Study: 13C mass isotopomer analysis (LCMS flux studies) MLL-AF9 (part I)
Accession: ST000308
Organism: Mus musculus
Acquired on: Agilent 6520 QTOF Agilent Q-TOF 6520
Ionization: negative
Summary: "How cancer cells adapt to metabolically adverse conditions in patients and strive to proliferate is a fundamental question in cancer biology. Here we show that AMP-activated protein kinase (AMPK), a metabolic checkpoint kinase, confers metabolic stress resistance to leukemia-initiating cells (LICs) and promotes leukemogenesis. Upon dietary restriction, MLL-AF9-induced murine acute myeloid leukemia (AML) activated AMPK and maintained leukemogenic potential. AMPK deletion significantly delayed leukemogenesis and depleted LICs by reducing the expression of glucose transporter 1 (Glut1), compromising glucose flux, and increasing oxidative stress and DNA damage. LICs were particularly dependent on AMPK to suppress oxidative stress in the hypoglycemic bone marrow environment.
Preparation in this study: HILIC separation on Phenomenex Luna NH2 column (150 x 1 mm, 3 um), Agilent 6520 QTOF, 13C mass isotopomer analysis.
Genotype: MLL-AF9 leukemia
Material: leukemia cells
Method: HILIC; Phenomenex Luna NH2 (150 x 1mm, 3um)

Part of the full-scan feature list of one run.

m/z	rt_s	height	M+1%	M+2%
314.905	834	3.7e3	-	-
903.963	834	3.0e3	-	-
209.932	834	1.5e3	-	-
173.956	835	1.5e3	-	-
144.868	836	5.0e3	-	-
276.931	836	3.7e3	-	-
130.889	836	2.7e3	-	-
233.923	836	2.4e3	-	-
380.904	836	1.8e3	-	-
465.141	836	1.7e3	-	-
337.896	836	1.5e3	-	-
502.253	836	1.3e3	-	-
903.461	837	3.2e3	69	-
670.226	837	2.6e3	-	-
128.894	837	2.4e3	-	-
331.917	838	2.5e3	-	-
313.907	838	2.5e3	-	-
423.091	838	1.3e3	-	-
259.920	839	5.1e3	-	-
501.262	839	2.2e3	-	-
146.865	840	5.8e3	-	-
1086.027	840	2.0e3	119	-
174.989	840	1.7e3	-	-
329.922	841	2.2e3	-	-
270.939	842	2.0e3	-	-
1087.533	842	1.3e3	-	-
458.221	842	1.3e3	-	-
444.236	842	1.3e3	-	-
332.915	843	4.4e3	-	-
260.918	843	3.8e3	-	-
161.841	843	2.8e3	-	-
670.221	843	2.5e3	-	-
288.908	843	2.2e3	-	-
637.221	843	1.6e3	-	-
196.903	843	1.4e3	-	-
486.248	843	1.4e3	-	-
429.056	844	4.0e3	-	-
311.910	844	2.0e3	-	-
465.145	844	1.9e3	-	-
489.271	844	1.6e3	-	-
159.844	845	2.6e3	-	-
274.099	845	2.0e3	-	-
148.862	845	2.0e3	-	-
1087.030	845	1.7e3	-	-
423.096	846	1.7e3	-	-
390.129	846	1.3e3	-	-
618.233	847	3.2e3	36	-
636.236	847	3.0e3	-	-
330.079	847	1.8e3	-	-
422.108	847	1.2e3	-	-
635.227	848	3.3e3	-	-
487.279	848	2.8e3	-	-
470.254	848	2.6e3	-	-
195.033	848	2.5e3	-	-
472.246	848	2.0e3	-	-
672.221	848	1.9e3	-	-
522.111	848	1.9e3	-	-
431.175	848	1.3e3	-	-
331.102	849	2.7e3	-	-
261.055	849	1.8e3	-	-
401.041	849	1.3e3	-	-
329.092	850	2.1e3	-	-
513.293	850	1.7e3	-	-
529.284	850	1.6e3	-	-
517.271	850	1.4e3	-	-
276.049	851	1.3e3	-	-
503.009	852	2.7e3	-	-
518.976	852	2.3e3	-	-
389.117	852	1.5e3	-	-
304.064	852	1.4e3	-	-
173.007	852	1.3e3	-	-
628.118	854	2.3e3	-	-
363.041	854	1.5e3	-	-
579.238	854	1.4e3	-	-
171.076	855	5.6e3	-	-
132.029	855	3.4e3	-	-
272.103	855	2.1e3	-	-
329.089	855	1.8e3	-	-
472.180	856	3.3e3	-	-
124.005	857	2.4e3	-	-
122.984	857	2.4e3	-	-
255.232	858	3.3e3	-	-
171.006	858	2.4e3	-	-
274.051	859	3.2e3	-	-
261.053	859	1.7e3	-	-
228.062	859	1.4e3	-	-
78.959	860	3.9e3	-	-
296.015	860	1.4e3	-	-
171.135	860	1.3e3	-	-
331.104	861	2.4e3	-	-
401.096	861	1.7e3	-	-
248.043	861	1.5e3	-	-
488.267	861	1.3e3	-	-
371.242	862	3.7e3	25	-
246.021	862	1.9e3	-	-
644.314	863	3.6e3	78	-
635.235	863	2.4e3	-	-
503.270	863	2.2e3	32	-
501.264	863	1.7e3	-	-
489.274	863	1.6e3	-	-
271.155	863	1.6e3	-	-
389.124	863	1.4e3	-	-
357.230	864	2.7e3	-	-
195.811	864	1.8e3	-	-
517.269	864	1.3e3	-	-
630.297	865	2.0e3	-	-
435.252	865	1.9e3	-	-
312.910	866	2.4e3	-	-
762.848	866	2.0e3	97	-
263.003	866	1.3e3	-	-
343.211	867	5.2e3	-	-
727.279	867	2.2e3	-	-
930.413	867	1.6e3	61	-
685.349	867	1.4e3	-	-
776.381	867	1.3e3	62	-
417.209	868	2.9e3	29	-
356.056	868	1.7e3	-	-
320.087	868	1.6e3	-	-
545.265	868	1.4e3	-	-
437.265	869	3.0e3	25	-
689.314	869	2.1e3	61	-
429.228	869	1.4e3	-	-
919.417	869	1.3e3	68	-
491.726	870	4.9e3	65	-
859.369	870	2.5e3	-	-
329.196	870	2.1e3	-	-
315.179	871	4.7e3	22	-
143.104	871	2.2e3	-	-
511.124	871	2.0e3	-	-
702.337	871	1.9e3	-	-
403.195	871	1.6e3	-	-
198.087	872	4.0e3	-	-
913.386	872	2.9e3	58	-
673.089	872	2.3e3	32	-
99.056	872	1.4e3	-	-
123.055	872	1.3e3	-	-
346.030	872	1.2e3	-	-
179.044	873	4.3e3	-	-
145.060	873	4.2e3	-	-
153.066	873	3.7e3	-	-
657.121	873	3.2e3	29	17
185.057	873	3.0e3	-	-
127.051	873	2.7e3	-	-
958.188	873	2.5e3	33	23
216.097	873	2.3e3	-	-
613.158	873	2.2e3	34	-
301.166	873	2.0e3	-	-
818.205	873	2.0e3	45	39
980.165	873	1.9e3	-	-
364.024	873	1.7e3	-	-
389.173	873	1.6e3	-	-
166.097	873	1.3e3	-	-
184.108	874	3.7e3	-	-
423.286	874	3.4e3	30	-
310.076	874	2.7e3	-	-
199.072	874	2.7e3	-	-
181.060	874	2.5e3	-	-
301.162	874	2.4e3	-	-
167.044	874	2.4e3	-	-
131.044	874	1.5e3	-	-
210.087	875	5.9e3	-	-
155.081	875	5.2e3	12	-
185.056	875	3.1e3	-	-
636.226	875	2.1e3	-	-
311.091	875	2.1e3	-	-
262.086	875	2.0e3	-	-
375.166	875	1.7e3	-	-
304.058	875	1.4e3	-	-
238.080	875	1.4e3	-	-
197.055	876	3.8e3	-	-
141.066	876	3.1e3	-	-
145.096	876	2.1e3	-	-
682.298	876	1.6e3	65	-
410.049	876	1.4e3	-	-
432.182	876	1.3e3	-	-
628.293	877	3.5e3	43	-
643.294	877	2.7e3	46	-
469.079	877	1.7e3	-	-
386.015	878	2.3e3	-	-
599.321	878	2.0e3	-	-
603.290	878	1.7e3	-	-
325.167	879	1.6e3	-	-
487.272	879	1.4e3	-	-
616.245	880	4.4e3	-	-
585.251	880	4.0e3	30	-
1085.549	881	4.8e3	120	-
229.091	881	2.7e3	-	-
459.213	881	2.0e3	43	-
458.224	881	1.5e3	-	-
347.133	882	2.3e3	-	-
1114.055	882	2.1e3	112	-
811.528	882	1.6e3	-	-
660.131	883	2.6e3	30	-
302.137	883	2.2e3	-	-
342.166	883	2.1e3	-	-
1114.066	883	2.0e3	118	-
957.968	883	1.9e3	-	-
458.217	883	1.8e3	-	-
196.109	883	1.6e3	-	-
304.064	883	1.5e3	-	-
373.168	883	1.4e3	-	-
356.180	883	1.3e3	-	-
479.173	884	3.9e3	-	-
240.099	884	3.1e3	-	-
253.074	884	3.0e3	-	-
330.064	884	2.5e3	-	-
227.104	884	2.2e3	-	-
760.292	884	2.0e3	-	-
543.252	884	1.8e3	-	-
195.810	884	1.7e3	-	-
251.060	885	3.7e3	-	-
502.226	885	2.3e3	-	-
766.328	885	1.5e3	40	-
134.893	886	3.8e3	-	-
329.069	886	3.1e3	-	-
723.326	886	2.0e3	-	-
406.154	886	1.5e3	-	-
617.241	886	1.4e3	-	-
374.147	887	1.7e3	-	-
285.103	887	1.3e3	-	-
890.024	887	1.3e3	171	-
392.145	888	2.7e3	-	-
239.056	888	2.2e3	-	-
145.094	888	2.1e3	-	-
465.154	888	1.8e3	38	-
401.171	888	1.7e3	-	-
374.153	889	1.5e3	-	-
136.890	889	1.3e3	-	-
249.035	890	4.4e3	-	-
372.139	890	2.9e3	-	-
305.078	890	1.8e3	-	-
616.234	891	4.3e3	-	-
521.108	891	2.6e3	-	-
260.920	891	2.3e3	-	-
207.068	891	1.9e3	-	-
195.031	891	1.6e3	-	-
285.098	891	1.4e3	-	-
1192.152	891	1.3e3	-	-
347.106	891	1.3e3	-	-
312.907	892	3.2e3	28	-
346.123	892	2.6e3	-	-
345.096	892	2.3e3	-	-
470.250	892	1.7e3	-	-
192.958	892	1.4e3	-	-
1192.488	892	1.3e3	110	-
390.136	892	1.3e3	-	-
472.242	892	1.3e3	-	-
358.126	893	4.2e3	-	-
289.096	893	2.8e3	-	-
185.056	893	2.2e3	-	-
376.136	893	2.1e3	-	-
303.106	893	2.0e3	-	-
290.092	893	1.4e3	-	-
171.137	893	1.4e3	-	-
611.143	893	1.2e3	-	-
208.934	894	3.2e3	-	-
124.006	894	3.1e3	-	-
279.098	894	2.6e3	-	-
399.051	894	2.1e3	-	-
216.089	894	1.6e3	-	-
225.040	894	1.6e3	-	-
347.099	894	1.6e3	-	-
210.931	894	1.5e3	-	-
389.126	894	1.5e3	-	-
259.921	895	3.3e3	-	-
301.154	895	3.2e3	-	-
260.918	895	2.8e3	-	-
315.040	895	2.8e3	-	-
345.091	895	2.8e3	-	-
520.110	895	2.2e3	-	-
314.904	895	1.7e3	-	-
198.954	895	1.4e3	-	-
213.080	895	1.3e3	-	-
380.903	895	1.3e3	-	-
529.281	895	1.2e3	-	-
247.090	896	5.3e3	-	-
275.089	896	4.6e3	-	-
450.169	896	1.7e3	-	-
129.092	896	1.6e3	-	-
727.271	896	1.5e3	-	-
332.914	897	2.7e3	-	-
302.100	897	2.4e3	-	-
114.054	897	2.0e3	-	-
331.917	897	1.9e3	-	-
331.104	897	1.8e3	-	-
329.921	897	1.7e3	-	-
148.864	897	1.3e3	-	-
277.090	897	1.2e3	-	-
329.040	898	3.9e3	-	-
146.045	898	3.1e3	-	-
170.044	898	3.1e3	-	-
201.108	898	2.9e3	24	-
199.072	898	2.1e3	-	-
144.067	899	5.3e3	-	-
359.119	899	3.6e3	-	-
947.364	899	2.1e3	40	-
190.061	899	1.5e3	-	-
203.088	900	5.2e3	-	-
200.055	900	2.9e3	-	-
473.179	900	2.3e3	59	-
59.014	900	2.0e3	-	-
636.247	900	1.5e3	-	-
126.056	900	1.4e3	-	-
88.040	901	5.4e3	-	-
265.020	901	4.7e3	-	-
114.019	901	4.6e3	-	-
156.028	901	4.2e3	-	-
636.239	901	1.8e3	-	-
82.065	901	1.4e3	-	-
125.095	901	1.3e3	-	-
152.983	901	1.3e3	-	-
173.086	902	4.9e3	-	-
159.065	902	2.0e3	-	-
177.037	902	1.5e3	-	-
235.180	902	1.4e3	-	-
99.045	902	1.3e3	-	-
145.052	903	5.0e3	-	-
101.024	903	2.1e3	-	-
168.981	904	3.9e3	-	-
85.029	904	2.9e3	-	-
188.985	904	2.2e3	-	-
367.085	904	1.8e3	-	-
250.005	905	3.0e3	-	-
68.050	905	1.6e3	-	-
238.989	906	1.4e3	-	-
288.041	907	5.5e3	-	-
323.008	907	4.1e3	-	-
283.263	907	2.0e3	-	-
353.070	907	1.3e3	-	-
309.101	909	2.5e3	-	-
205.069	909	1.4e3	-	-
73.029	910	4.6e3	-	-
465.166	910	1.4e3	-	-
197.153	911	1.6e3	-	-
72.993	912	1.3e3	-	-
290.980	913	1.8e3	-	-
322.044	915	4.9e3	18	-
159.009	915	4.9e3	-	-
290.983	915	2.5e3	20	-
304.985	915	1.8e3	-	-
119.030	915	1.8e3	-	-
671.098	915	1.7e3	-	-
158.012	915	1.4e3	-	-
174.969	916	5.8e3	11	10
206.937	916	3.0e3	-	-
190.970	916	3.0e3	-	-
227.127	916	2.8e3	-	-
87.008	916	1.4e3	-	-
197.806	917	2.2e3	-	-
594.062	920	1.4e3	-	-
547.161	921	1.5e3	51	-
367.086	922	1.5e3	-	-
353.072	923	2.6e3	-	-
85.029	924	5.1e3	-	-
223.027	924	4.5e3	-	-
314.964	925	5.2e3	25	-
138.976	925	4.2e3	-	-
173.007	925	2.5e3	-	-
163.024	925	1.9e3	-	-
917.829	925	1.6e3	163	-
617.059	925	1.4e3	-	-
142.050	925	1.3e3	-	-
313.968	925	1.3e3	-	-
348.085	926	6.0e3	-	-
625.048	926	4.3e3	45	-
679.997	926	4.1e3	23	40
618.231	926	1.7e3	-	-
354.053	926	1.6e3	-	-
332.918	926	1.6e3	-	-
295.090	926	1.5e3	-	-
465.159	926	1.4e3	-	-
272.957	926	1.3e3	-	-
247.040	927	4.7e3	-	-
494.046	927	4.0e3	15	-
443.130	927	3.6e3	25	-
644.028	927	3.6e3	-	-
438.119	927	2.3e3	-	-
519.107	927	2.0e3	-	-
362.003	927	1.9e3	-	-
686.133	927	1.7e3	-	-
366.102	927	1.4e3	-	-
615.130	927	1.4e3	-	-
345.091	927	1.3e3	-	-
302.961	927	1.3e3	-	-
384.982	928	5.4e3	-	-
318.075	928	2.6e3	-	-
173.003	928	2.0e3	-	-
119.032	928	1.5e3	-	-
710.047	929	5.6e3	27	-
154.942	929	3.2e3	-	-
604.531	929	1.4e3	-	-
709.050	929	1.3e3	-	-
323.030	930	5.0e3	-	-
402.991	930	2.6e3	-	-
305.041	930	2.5e3	-	-
187.062	930	1.9e3	-	-
241.009	930	1.4e3	-	-
472.160	930	1.3e3	-	-
618.084	931	5.9e3	26	-
134.890	931	2.1e3	-	-
